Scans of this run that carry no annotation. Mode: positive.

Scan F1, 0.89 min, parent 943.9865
225.1127  24 | 283.1325  20 | 307.3785  11 | 567.2855  14 | 619.7281  19 | 690.5911  11 | 697.0169  16 | 731.3683  11 | 927.8281  10 | 943.9875  100

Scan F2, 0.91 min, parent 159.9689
97.9694  17 | 111.0706  12 | 113.9659  30 | 131.9720  17 | 139.9930  8 | 141.9570  41 | 143.9977  20 | 145.0904  19 | 151.9928  17 | 159.9695  100

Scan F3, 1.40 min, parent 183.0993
97.9656  11 | 130.9636  12 | 143.9948  9 | 152.0397  12 | 155.0664  11 | 159.9696  29 | 160.9743  10 | 165.0895  25 | 177.9834  21 | 183.0990  100

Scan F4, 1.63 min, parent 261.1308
114.1561  35 | 186.0149  9 | 199.0646  28 | 213.8994  22 | 235.0144  10 | 243.0470  23 | 261.1320  100

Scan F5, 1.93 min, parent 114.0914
113.9602  15 | 114.0905  100

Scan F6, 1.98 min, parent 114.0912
114.0772  19 | 114.0928  100 | 114.1306  39 | 114.2838  10

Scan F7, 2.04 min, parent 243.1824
85.0866  26 | 99.0388  25 | 102.0899  77 | 103.0261  20 | 139.1228  20 | 149.1000  26 | 198.1287  33 | 219.0475  21 | 226.0137  20 | 243.1802  100

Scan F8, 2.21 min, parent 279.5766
142.0244  27 | 170.9957  27 | 181.0513  36 | 194.0553  29 | 195.0386  40 | 196.0523  32 | 203.0087  32 | 240.9835  27 | 268.0670  100 | 277.0789  29

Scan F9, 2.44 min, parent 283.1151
179.0623  8 | 194.9660  6 | 209.0813  5 | 247.9233  6 | 255.0923  5 | 263.0770  5 | 263.9077  5 | 264.9310  5 | 265.0607  5 | 283.1141  100

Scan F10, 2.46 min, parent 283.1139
111.0810  19 | 127.0368  23 | 127.0975  15 | 238.1229  20 | 256.0443  18 | 265.1385  15 | 271.0765  21 | 273.0375  16 | 277.0834  17 | 283.1147  100

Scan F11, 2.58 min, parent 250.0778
87.0446  42 | 151.0708  27 | 184.0558  48 | 193.0105  28 | 193.0647  23 | 201.0052  25 | 204.9993  25 | 233.0183  28 | 242.0951  27 | 250.0784  100

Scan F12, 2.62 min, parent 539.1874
247.0871  27 | 253.1498  28 | 271.1173  31 | 287.0773  26 | 307.1208  28 | 374.8517  30 | 418.1096  30 | 438.3009  32 | 441.9984  26 | 539.1889  100

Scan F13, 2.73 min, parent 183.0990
123.0817  26 | 131.9566  9 | 139.1131  23 | 141.9595  33 | 156.0707  9 | 159.0655  25 | 159.9678  15 | 160.0667  22 | 160.9952  14 | 183.0994  100

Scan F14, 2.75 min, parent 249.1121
111.1209  29 | 167.1065  27 | 172.0597  29 | 189.0869  24 | 203.0795  27 | 213.1130  32 | 218.0902  27 | 221.0371  26 | 221.0855  25 | 249.1160  100

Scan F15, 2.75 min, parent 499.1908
214.1030  14 | 217.0416  13 | 237.0272  13 | 285.1133  18 | 341.1300  14 | 359.0552  14 | 412.0114  14 | 451.1937  15 | 478.1368  16 | 499.1919  100

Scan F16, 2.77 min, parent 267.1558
109.0751  18 | 119.0478  16 | 121.0991  19 | 139.1271  18 | 185.1111  15 | 187.0725  15 | 232.1407  22 | 249.0722  19 | 249.1085  28 | 267.1548  100

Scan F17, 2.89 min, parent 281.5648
123.0449  20 | 167.1037  18 | 181.0476  100 | 221.0023  19 | 235.0869  26 | 237.0237  29 | 247.1429  26 | 250.9425  21 | 279.0520  20 | 280.0607  25

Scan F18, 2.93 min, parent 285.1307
163.1068  15 | 174.1136  18 | 177.0930  23 | 197.0738  22 | 199.0216  26 | 200.0427  17 | 240.2262  15 | 247.0178  19 | 249.1476  30 | 285.1319  100

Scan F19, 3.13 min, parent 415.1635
213.1100  27 | 227.0582  51 | 228.0592  24 | 245.0703  68 | 263.0807  100 | 320.0867  28 | 325.1588  25 | 400.1641  25 | 413.2507  29 | 415.1655  45

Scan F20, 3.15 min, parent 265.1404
84.9634  21 | 174.0691  29 | 177.0932  18 | 205.0766  22 | 209.1203  31 | 220.1330  19 | 234.1142  26 | 245.1842  18 | 247.0900  19 | 265.1384  100

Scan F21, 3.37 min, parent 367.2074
150.0690  33 | 208.1049  30 | 213.0581  34 | 251.0122  30 | 251.1242  52 | 252.1272  30 | 309.1684  40 | 365.1334  36 | 365.1932  61 | 367.2104  100

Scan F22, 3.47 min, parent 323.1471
97.0667  11 | 99.0406  9 | 155.1095  9 | 179.1557  10 | 183.1036  11 | 186.0038  10 | 197.0629  10 | 234.0503  10 | 306.1930  10 | 323.1451  100

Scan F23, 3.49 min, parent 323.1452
113.0564  7 | 124.1202  7 | 163.0587  6 | 242.2029  10 | 247.1715  6 | 249.1479  6 | 263.0998  7 | 269.9139  6 | 289.1831  7 | 323.1466  100

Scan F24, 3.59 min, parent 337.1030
117.0897  29 | 181.0695  31 | 217.0593  32 | 218.1080  30 | 260.9113  35 | 307.1139  29 | 317.1211  40 | 321.0647  33 | 335.1861  78 | 337.1047  100

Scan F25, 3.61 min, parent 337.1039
107.0497  10 | 177.0097  9 | 185.0407  13 | 219.0204  8 | 231.0194  8 | 249.0287  14 | 317.1153  100 | 318.1341  14 | 335.1850  14 | 337.1037  16

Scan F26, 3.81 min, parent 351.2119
99.0445  5 | 166.0860  5 | 215.0977  7 | 289.9827  5 | 312.1243  6 | 315.2175  5 | 331.2094  6 | 335.1595  7 | 336.1093  5 | 351.2136  100

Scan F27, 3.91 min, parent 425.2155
123.0463  12 | 225.1755  13 | 260.1264  15 | 303.0921  12 | 351.2134  16 | 352.6721  15 | 371.6500  13 | 397.1307  13 | 405.1317  14 | 425.2139  100

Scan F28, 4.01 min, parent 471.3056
149.0950  22 | 194.9052  25 | 199.1344  20 | 283.1565  22 | 311.0632  34 | 324.2161  23 | 373.2227  21 | 449.1152  22 | 465.3301  27 | 471.3095  100

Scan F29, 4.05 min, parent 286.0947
177.0879  12 | 219.0871  13 | 227.0529  13 | 247.0776  12 | 255.1085  15 | 262.1058  12 | 263.0789  100 | 268.0852  15 | 277.1068  15 | 286.0958  58

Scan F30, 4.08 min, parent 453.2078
98.9773  37 | 209.0810  37 | 221.1184  52 | 298.2344  32 | 310.1649  53 | 392.1984  36 | 415.2522  33 | 436.0362  31 | 451.2264  42 | 451.2668  100

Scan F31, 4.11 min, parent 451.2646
227.1225  35 | 243.1772  36 | 247.0996  28 | 283.1195  33 | 318.9804  38 | 325.1597  31 | 444.2411  29 | 449.2147  38 | 449.2531  53 | 451.2659  100

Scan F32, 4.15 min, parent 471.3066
103.0982  47 | 121.1016  27 | 123.1147  24 | 171.1444  25 | 192.0798  24 | 223.8632  31 | 288.1111  29 | 297.9216  24 | 457.3874  28 | 471.3067  100

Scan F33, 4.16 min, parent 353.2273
176.9982  11 | 199.1655  11 | 206.1192  14 | 216.1217  13 | 251.1295  13 | 281.0796  11 | 318.1705  13 | 334.1743  12 | 351.2173  17 | 353.2298  100

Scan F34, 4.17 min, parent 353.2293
190.1413  13 | 210.0574  11 | 215.1446  15 | 257.1131  17 | 262.0865  17 | 285.0932  11 | 337.1619  11 | 351.0961  12 | 351.2640  12 | 353.2293  100

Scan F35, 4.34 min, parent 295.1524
101.0625  23 | 119.0849  27 | 181.0614  23 | 232.0044  24 | 237.1836  21 | 247.0902  24 | 272.0974  24 | 285.1235  31 | 293.1727  21 | 295.1547  100

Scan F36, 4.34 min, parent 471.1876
209.0542  15 | 227.0623  36 | 227.1273  14 | 245.0668  18 | 263.0804  20 | 283.0823  16 | 301.0966  35 | 319.1059  30 | 469.2377  24 | 471.1928  100

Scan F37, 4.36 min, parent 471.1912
189.1291  19 | 191.1089  19 | 227.0608  18 | 227.1371  30 | 245.0703  19 | 261.1326  22 | 263.0816  20 | 301.1009  19 | 435.1911  20 | 471.1905  100

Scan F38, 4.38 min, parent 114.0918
114.0912  100

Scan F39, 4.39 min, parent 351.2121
163.1143  22 | 194.0603  22 | 208.0328  28 | 209.1199  23 | 247.0521  25 | 269.1026  20 | 296.8834  21 | 301.1086  22 | 349.1478  20 | 351.2120  100

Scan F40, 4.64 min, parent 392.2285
113.0592  100 | 121.1036  42 | 228.0537  21 | 275.1444  33 | 294.3672  21 | 297.1722  21 | 299.1219  24 | 340.1597  22 | 389.1394  26 | 392.2296  29

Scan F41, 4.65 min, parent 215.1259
104.0475  16 | 105.0546  100 | 106.8923  13 | 113.0483  16 | 123.0661  17 | 151.0788  11 | 164.0576  16 | 167.0890  12 | 173.0675  20 | 201.0447  18

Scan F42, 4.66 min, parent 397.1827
118.0595  21 | 163.1126  23 | 173.1329  19 | 204.0319  21 | 211.1418  18 | 223.1133  19 | 288.1487  25 | 395.0358  18 | 395.2244  25 | 397.1855  100

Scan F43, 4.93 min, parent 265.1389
98.9745  21 | 116.9856  15 | 133.0647  100 | 135.0818  12 | 163.0055  12 | 192.0935  18 | 203.0230  12 | 253.1057  14 | 254.0941  19 | 262.0868  12

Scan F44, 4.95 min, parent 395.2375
123.0487  23 | 212.0160  24 | 241.0731  30 | 265.0935  27 | 332.0512  22 | 352.2054  22 | 365.8532  29 | 375.0870  32 | 393.2134  27 | 395.2383  100

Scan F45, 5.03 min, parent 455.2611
239.1276  20 | 295.1509  18 | 307.1554  20 | 332.9587  19 | 357.8748  21 | 387.7301  21 | 389.1628  21 | 453.1972  21 | 453.2389  32 | 455.2629  100

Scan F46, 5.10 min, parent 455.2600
138.0579  10 | 232.0858  9 | 235.1327  9 | 275.0580  9 | 326.1221  8 | 396.0002  11 | 445.7272  10 | 446.7537  9 | 453.1889  35 | 455.2613  100

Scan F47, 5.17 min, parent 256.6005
84.9598  36 | 135.0824  57 | 137.0445  32 | 156.0460  38 | 158.9987  39 | 160.0467  32 | 178.0562  32 | 236.0893  72 | 245.0898  100 | 254.1032  56

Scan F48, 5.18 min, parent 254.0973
135.0798  26 | 160.0492  19 | 163.0588  18 | 169.0505  43 | 178.0593  17 | 233.0309  18 | 233.0567  16 | 235.8514  21 | 236.0904  27 | 254.1006  100

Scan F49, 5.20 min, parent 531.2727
119.0855  100 | 120.0822  19 | 133.0630  22 | 157.0974  16 | 263.1248  21 | 266.0084  15 | 300.0938  14 | 417.2356  14 | 454.8217  14 | 531.2737  44

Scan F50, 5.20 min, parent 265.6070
99.0207  30 | 110.9719  34 | 133.0409  35 | 135.0804  37 | 140.9866  41 | 147.0374  30 | 169.0531  49 | 207.1063  30 | 245.0930  70 | 254.0991  100

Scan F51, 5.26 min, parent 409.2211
101.0666  28 | 142.9492  27 | 175.1483  31 | 227.1497  30 | 233.9470  25 | 245.0692  28 | 388.8531  27 | 400.6915  27 | 403.1829  30 | 409.2164  100

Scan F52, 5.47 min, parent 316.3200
106.0944  19 | 107.0937  26 | 111.1144  23 | 149.0621  30 | 181.1575  21 | 207.1663  20 | 285.1398  21 | 306.1577  24 | 314.3375  21 | 316.3166  100

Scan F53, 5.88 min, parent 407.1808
217.1062  19 | 239.1167  20 | 255.1372  19 | 265.0740  21 | 293.0704  18 | 306.1303  20 | 334.8476  19 | 405.1603  19 | 405.2297  28 | 407.1821  100

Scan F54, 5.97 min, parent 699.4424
268.1339  13 | 348.2141  12 | 349.0098  11 | 396.1956  15 | 427.9811  11 | 592.9517  11 | 624.8414  12 | 682.4289  12 | 697.3716  18 | 699.4428  100

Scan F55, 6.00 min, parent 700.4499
267.1378  31 | 305.1763  30 | 347.2297  30 | 373.1678  30 | 412.2621  33 | 511.3194  36 | 680.4921  32 | 692.6030  34 | 697.4357  43 | 700.4460  100

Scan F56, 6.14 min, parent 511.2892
167.1037  21 | 291.1604  22 | 295.1532  18 | 295.1977  21 | 417.1320  20 | 435.9060  20 | 489.5163  21 | 498.4837  18 | 509.2685  21 | 511.2828  100

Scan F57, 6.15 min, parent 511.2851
82.9451  22 | 181.1146  24 | 183.1384  26 | 191.1033  23 | 227.0350  28 | 254.1706  24 | 371.1893  22 | 410.1494  31 | 451.9166  26 | 511.2885  100

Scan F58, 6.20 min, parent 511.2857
147.0882  27 | 239.1270  27 | 245.1425  27 | 420.0499  36 | 446.9734  39 | 468.8030  37 | 491.0647  29 | 500.7279  28 | 508.3334  31 | 511.2846  100

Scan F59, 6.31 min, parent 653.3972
184.0752  85 | 267.1203  76 | 295.1774  82 | 316.1481  79 | 316.9985  100 | 393.2473  85 | 423.1737  79 | 447.2890  91 | 456.2157  79 | 465.3088  91

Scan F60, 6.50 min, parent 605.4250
101.0723  8 | 130.0964  9 | 291.1332  10 | 448.8273  9 | 480.1850  9 | 500.2505  9 | 571.2767  9 | 597.9020  10 | 602.2244  11 | 605.4205  100

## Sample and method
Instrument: maXis
Study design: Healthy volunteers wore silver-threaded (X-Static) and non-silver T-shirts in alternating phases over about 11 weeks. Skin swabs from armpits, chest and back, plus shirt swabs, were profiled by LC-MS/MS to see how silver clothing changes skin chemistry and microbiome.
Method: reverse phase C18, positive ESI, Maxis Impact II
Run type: blank
Project: Lululemon clothes study
Repository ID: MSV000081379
